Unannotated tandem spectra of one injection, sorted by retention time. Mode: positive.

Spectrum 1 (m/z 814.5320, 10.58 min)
[87.0459,192]
[146.9765,190]
[184.0735,2627]
[185.0785,293]
[200.1191,201]
[264.2672,266]
[591.3807,187]
[791.5246,262]
[811.6138,544]
[814.5326,10000]

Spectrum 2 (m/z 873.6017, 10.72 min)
[157.1067,175]
[186.1249,201]
[523.4542,228]
[563.3668,135]
[575.5150,187]
[621.4201,201]
[679.4540,231]
[692.6385,135]
[873.6014,10000]

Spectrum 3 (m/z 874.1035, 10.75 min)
[117.0911,139]
[175.1331,166]
[505.3324,169]
[575.5069,112]
[621.4254,120]
[737.5037,147]
[738.5059,131]
[853.5759,142]
[872.5928,675]
[874.1037,10000]

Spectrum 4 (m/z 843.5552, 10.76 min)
[184.0730,350]
[475.2874,208]
[533.3281,218]
[591.3734,151]
[649.4185,163]
[662.6414,139]
[707.4564,181]
[820.5516,243]
[823.5410,157]
[843.5546,10000]

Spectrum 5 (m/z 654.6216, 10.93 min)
[121.0649,9106]
[122.0698,925]
[138.0908,5195]
[139.0960,485]
[376.3218,2188]
[377.3250,501]
[654.6180,10000]

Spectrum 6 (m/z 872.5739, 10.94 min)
[87.0463,173]
[417.2479,232]
[476.2900,159]
[533.3288,311]
[575.5060,193]
[591.3682,297]
[649.4131,167]
[707.4567,222]
[765.5032,139]
[872.5775,10000]

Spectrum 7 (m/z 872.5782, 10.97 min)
[87.0456,179]
[200.1230,323]
[533.3279,322]
[591.3765,324]
[649.4177,244]
[765.4945,182]
[850.0773,221]
[870.1154,182]
[870.5942,175]
[872.5765,10000]

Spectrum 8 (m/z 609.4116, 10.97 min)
[236.2350,809]
[282.2757,548]
[447.2927,553]
[609.4121,10000]

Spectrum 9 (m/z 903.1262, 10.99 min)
[117.0892,234]
[175.1357,209]
[389.2500,240]
[447.2900,192]
[563.3841,173]
[575.4965,282]
[576.5076,300]
[795.5466,197]
[901.6060,956]
[903.1252,10000]

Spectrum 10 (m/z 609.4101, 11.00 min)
[236.2372,469]
[607.5248,487]
[609.4132,10000]

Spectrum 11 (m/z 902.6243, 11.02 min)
[117.0942,188]
[175.1317,192]
[389.2469,219]
[505.3373,175]
[575.5062,464]
[621.4289,194]
[680.4564,203]
[795.5461,217]
[853.5855,200]
[902.6232,10000]

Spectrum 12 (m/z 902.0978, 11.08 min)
[200.1205,279]
[229.1444,206]
[417.2408,263]
[475.2875,286]
[533.3293,292]
[575.5031,579]
[576.5019,313]
[591.3697,325]
[899.1243,265]
[902.0985,10000]

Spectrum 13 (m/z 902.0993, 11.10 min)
[200.1199,202]
[417.2462,297]
[475.2908,252]
[533.3339,222]
[575.5032,258]
[576.5164,255]
[577.5142,187]
[591.3738,226]
[649.4109,261]
[902.0998,10000]

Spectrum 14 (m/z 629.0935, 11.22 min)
[121.0654,1359]
[138.0890,343]
[437.2756,296]
[505.3424,366]
[563.3889,424]
[626.3091,304]
[629.0936,10000]

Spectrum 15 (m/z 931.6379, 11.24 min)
[186.1240,196]
[215.1502,217]
[389.2603,217]
[563.3732,285]
[575.5093,399]
[578.5284,203]
[601.5206,568]
[621.4243,246]
[707.4455,269]
[931.6371,10000]

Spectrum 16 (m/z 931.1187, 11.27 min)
[200.1204,243]
[417.2436,230]
[575.5043,443]
[576.5054,295]
[577.5203,245]
[601.5211,398]
[602.5192,348]
[649.4122,333]
[928.6358,246]
[931.1201,10000]

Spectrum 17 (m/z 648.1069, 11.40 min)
[621.4254,459]
[648.1083,10000]

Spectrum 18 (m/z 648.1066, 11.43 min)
[496.3462,444]
[563.3739,475]
[621.4221,343]
[648.1058,10000]

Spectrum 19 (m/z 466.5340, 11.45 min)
[270.3152,284]
[466.5372,10000]

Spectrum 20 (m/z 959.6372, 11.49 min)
[117.0912,268]
[157.1185,236]
[175.1311,252]
[475.2938,209]
[533.3251,331]
[707.4527,343]
[795.5398,297]
[881.5792,213]
[957.1658,279]
[959.6397,10000]

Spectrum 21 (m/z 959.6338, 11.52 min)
[175.1344,217]
[203.1252,247]
[475.2906,210]
[533.3276,309]
[649.4189,406]
[707.4609,387]
[765.4893,332]
[823.5428,267]
[957.1615,362]
[959.6360,10000]

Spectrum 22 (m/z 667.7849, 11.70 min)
[651.7610,342]
[667.7870,10000]

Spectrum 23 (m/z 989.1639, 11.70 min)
[765.4988,342]
[989.1624,10000]

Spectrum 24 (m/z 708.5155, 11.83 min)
[495.2671,5527]
[496.2742,2040]
[551.3291,8052]
[552.3332,2607]
[607.3915,10000]
[608.3977,3655]
[609.3990,663]
[663.4550,7310]
[664.4591,3879]
[665.4668,1240]

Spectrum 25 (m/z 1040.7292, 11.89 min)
[311.2943,1287]
[1040.7289,10000]

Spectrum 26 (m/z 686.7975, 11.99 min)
[685.3685,307]
[685.4366,1625]
[686.1188,2903]
[686.4518,3152]
[686.7303,407]
[686.7994,7495]
[687.1362,10000]

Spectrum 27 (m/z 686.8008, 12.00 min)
[666.6169,482]
[671.4481,425]
[683.3794,446]
[683.4512,564]
[686.8007,10000]

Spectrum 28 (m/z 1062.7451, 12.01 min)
[283.2619,610]
[311.2925,1042]
[1060.7675,557]
[1062.7445,10000]

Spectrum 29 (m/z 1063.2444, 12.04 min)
[283.2617,494]
[311.2938,962]
[1063.2428,10000]

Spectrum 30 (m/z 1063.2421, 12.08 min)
[311.3009,590]
[1060.2540,338]
[1063.2469,10000]

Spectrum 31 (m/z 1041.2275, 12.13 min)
[283.2676,588]
[311.2944,704]
[1041.2321,10000]

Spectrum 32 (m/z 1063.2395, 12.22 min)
[311.2961,1404]
[1063.2440,10000]

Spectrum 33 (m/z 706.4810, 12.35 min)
[705.4583,804]
[705.7983,938]
[706.1458,8540]
[706.2252,558]
[706.4869,10000]
[706.8176,6665]

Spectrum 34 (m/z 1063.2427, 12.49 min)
[283.2581,293]
[311.2991,811]
[1063.2450,10000]

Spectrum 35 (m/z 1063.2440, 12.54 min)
[1062.7418,7324]
[1063.2445,10000]

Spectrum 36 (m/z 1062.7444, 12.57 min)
[283.2602,593]
[311.2921,726]
[1062.7438,10000]

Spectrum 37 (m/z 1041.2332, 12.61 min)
[283.2630,473]
[311.2925,1123]
[1041.2324,10000]

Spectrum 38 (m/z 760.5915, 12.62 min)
[184.0732,10000]
[185.0804,562]
[756.9891,633]
[757.4245,502]
[757.5040,1625]
[760.5845,1433]

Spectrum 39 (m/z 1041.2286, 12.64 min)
[283.2630,420]
[311.2914,448]
[1041.2312,10000]

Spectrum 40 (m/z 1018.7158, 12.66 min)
[283.2649,511]
[311.2976,506]
[1018.7161,10000]

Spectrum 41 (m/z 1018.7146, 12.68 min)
[283.2593,396]
[311.2975,386]
[1018.7180,10000]

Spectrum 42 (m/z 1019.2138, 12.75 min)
[283.2654,449]
[311.2935,441]
[1017.6785,358]
[1019.2165,10000]

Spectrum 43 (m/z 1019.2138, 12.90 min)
[311.2957,777]
[1019.2214,10000]

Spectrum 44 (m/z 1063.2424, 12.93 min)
[283.2650,700]
[311.2914,876]
[1063.2454,10000]

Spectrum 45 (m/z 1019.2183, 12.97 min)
[283.2603,366]
[311.2912,469]
[1019.2205,10000]

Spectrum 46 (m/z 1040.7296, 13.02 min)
[283.2635,621]
[311.2982,936]
[1040.7285,10000]

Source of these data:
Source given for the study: food metagenome
Acquired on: maXis
Run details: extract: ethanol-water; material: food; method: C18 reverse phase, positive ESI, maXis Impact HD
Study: GFOP - Food - Plate1-26;28
Tags: Food, Global FoodOmics, GFOP, Beverage
Repository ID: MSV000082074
